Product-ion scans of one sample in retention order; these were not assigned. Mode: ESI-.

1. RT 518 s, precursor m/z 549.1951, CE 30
164.9048:571 255.2333:999 281.2468:515 423.2549:397 549.1998:779

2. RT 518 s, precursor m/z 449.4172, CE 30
185.0219:20 281.2488:999 281.3511:16

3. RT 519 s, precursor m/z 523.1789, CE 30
164.9040:999 193.9080:972 194.9143:969 523.1752:839

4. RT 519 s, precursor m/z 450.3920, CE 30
110.9854:13 185.0228:24 281.2485:210 282.2523:999

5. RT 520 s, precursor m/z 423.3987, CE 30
110.9851:22 167.0115:61 185.0226:16 255.2331:999

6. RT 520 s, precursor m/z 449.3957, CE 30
185.0227:15 281.2489:999

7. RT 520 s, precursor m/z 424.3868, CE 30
110.9852:17 167.0113:77 185.0223:15 255.2333:253 255.3202:12 256.1742:14 256.2365:999 256.3184:24

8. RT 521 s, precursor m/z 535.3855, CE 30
489.3821:999

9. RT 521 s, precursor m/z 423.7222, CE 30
110.9820:31 167.0116:140 168.0142:29 255.2328:969 256.2367:999

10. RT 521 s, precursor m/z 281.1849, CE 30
202.6014:999

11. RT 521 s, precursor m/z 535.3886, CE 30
255.2350:999

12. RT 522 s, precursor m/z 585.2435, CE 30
281.2490:999 449.2673:226

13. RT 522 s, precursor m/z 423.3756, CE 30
110.9857:24 167.0110:55 185.0217:17 255.2331:999

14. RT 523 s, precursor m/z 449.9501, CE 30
185.0226:24 186.0273:11 281.2486:256 282.2522:999 282.3503:39 282.7869:10

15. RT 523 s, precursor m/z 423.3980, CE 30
110.9850:19 167.0114:63 185.0220:17 255.2332:999

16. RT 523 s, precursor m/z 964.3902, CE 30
312.2607:999

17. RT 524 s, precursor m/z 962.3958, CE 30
689.1790:999

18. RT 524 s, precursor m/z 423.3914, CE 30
110.9851:22 167.0112:66 185.0228:11 255.2331:999

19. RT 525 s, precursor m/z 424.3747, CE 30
110.9853:28 167.0115:63 168.0150:12 185.0228:12 255.2330:232 256.2369:999 256.3215:11

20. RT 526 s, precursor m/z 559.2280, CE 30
255.2327:999 423.2519:497

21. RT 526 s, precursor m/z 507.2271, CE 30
281.2494:999 382.9793:36

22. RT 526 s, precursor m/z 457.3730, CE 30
313.2560:254 331.2671:133 367.3073:113 385.3155:999 457.3732:417

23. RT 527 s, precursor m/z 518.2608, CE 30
281.2478:263 282.2523:999 324.7654:33

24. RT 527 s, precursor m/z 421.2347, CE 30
185.0221:999

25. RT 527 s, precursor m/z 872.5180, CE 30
100.9330:393 130.9443:999 410.0159:80

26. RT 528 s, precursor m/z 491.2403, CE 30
167.0117:75 255.2330:999 256.3078:21 423.2485:26

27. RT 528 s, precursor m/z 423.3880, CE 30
110.9849:37 167.0113:83 185.0223:11 255.2331:999 255.3196:18

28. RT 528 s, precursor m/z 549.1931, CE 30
164.9043:386 193.9067:999 194.9136:507 255.2328:757 314.2330:573

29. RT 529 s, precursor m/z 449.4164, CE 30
185.0219:19 281.2488:999 281.3517:26

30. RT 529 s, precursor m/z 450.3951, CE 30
167.0134:11 185.0219:14 281.2484:228 282.2524:999 282.3407:26

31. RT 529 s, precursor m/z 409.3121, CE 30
335.2386:105 409.3124:999

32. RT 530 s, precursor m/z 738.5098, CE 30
279.2329:999 738.5113:415

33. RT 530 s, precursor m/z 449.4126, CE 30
110.9851:11 167.0106:12 185.0224:15 281.2488:999 281.3480:25

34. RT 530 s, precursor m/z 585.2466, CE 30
185.0224:77 281.2489:999 329.2138:29 449.2699:288

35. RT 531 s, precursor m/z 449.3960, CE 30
167.0111:18 185.0223:17 281.2489:999

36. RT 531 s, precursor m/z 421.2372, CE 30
185.0222:999

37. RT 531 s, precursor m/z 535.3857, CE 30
489.3867:999

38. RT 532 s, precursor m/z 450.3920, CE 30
110.9856:19 167.0105:20 185.0205:17 281.2486:239 282.2523:999 282.3350:32

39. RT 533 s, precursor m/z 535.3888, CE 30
112.5496:701 452.7769:999

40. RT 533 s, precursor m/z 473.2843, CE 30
205.1613:67 473.2841:999

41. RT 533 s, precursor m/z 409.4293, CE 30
335.2390:999 351.2317:73 353.2485:97 393.2806:80 409.4265:358

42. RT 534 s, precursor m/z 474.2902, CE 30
474.2851:999

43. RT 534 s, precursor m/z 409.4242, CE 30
335.2379:999 353.2472:90 409.4259:453

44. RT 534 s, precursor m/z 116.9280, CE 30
100.9252:999

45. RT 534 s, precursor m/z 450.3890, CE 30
110.9855:22 167.0120:47 168.0151:14 185.0239:15 281.2484:248 282.2523:999 282.3347:16

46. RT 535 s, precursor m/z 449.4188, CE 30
110.9852:18 167.0116:50 185.0228:13 281.2488:999

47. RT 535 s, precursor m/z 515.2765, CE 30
135.0451:54 173.0433:105 179.0365:142 191.0567:117 279.2336:224 347.2602:999

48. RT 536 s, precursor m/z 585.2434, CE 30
281.2488:999 449.2677:581

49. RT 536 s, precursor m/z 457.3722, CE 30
313.2567:62 331.2620:67 385.3153:999 457.3732:217

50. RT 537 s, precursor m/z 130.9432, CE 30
100.9323:999

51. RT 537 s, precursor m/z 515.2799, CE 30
173.0458:68 179.0360:70 191.0553:112 279.2333:169 347.2603:999

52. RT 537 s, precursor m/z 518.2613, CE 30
281.2489:350 282.2516:999

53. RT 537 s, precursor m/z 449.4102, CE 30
110.9850:16 167.0110:51 185.0236:17 281.2489:999 281.3446:31

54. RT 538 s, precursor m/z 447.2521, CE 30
279.2337:999

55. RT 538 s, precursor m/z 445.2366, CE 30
277.2173:999

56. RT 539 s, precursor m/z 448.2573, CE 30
279.2309:160 280.2358:999

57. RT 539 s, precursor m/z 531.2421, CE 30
216.9624:165 234.9705:229 417.9583:93 531.2448:999

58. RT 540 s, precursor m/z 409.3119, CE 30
335.2390:100 409.3119:999

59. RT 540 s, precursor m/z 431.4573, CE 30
117.0342:999 117.0915:12 117.0996:12 117.1068:16 135.0452:50 161.0240:121 267.2729:26 389.3039:24 389.3142:16 431.4612:21

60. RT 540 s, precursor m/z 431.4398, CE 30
117.0123:13 117.0343:999 117.0913:11 117.0995:12 117.1070:12 117.1199:16 117.1594:14 135.0448:48 161.0245:116 267.2694:14 389.3077:51

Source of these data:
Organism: Ipomoea batatas
Instrument: Shimadzu LCMS-9030
Run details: material: leaves; extract: 80% methanol; strain: Bellevue; method: reversed-phase C18, negative mode, Shimadzu LCMS-9030 qTOF; sample source: leaves Biological Replication; chromatography: Reversed phase; Shim pack Velox C18 (100 x 2.1 mm, 2.7 um)
Data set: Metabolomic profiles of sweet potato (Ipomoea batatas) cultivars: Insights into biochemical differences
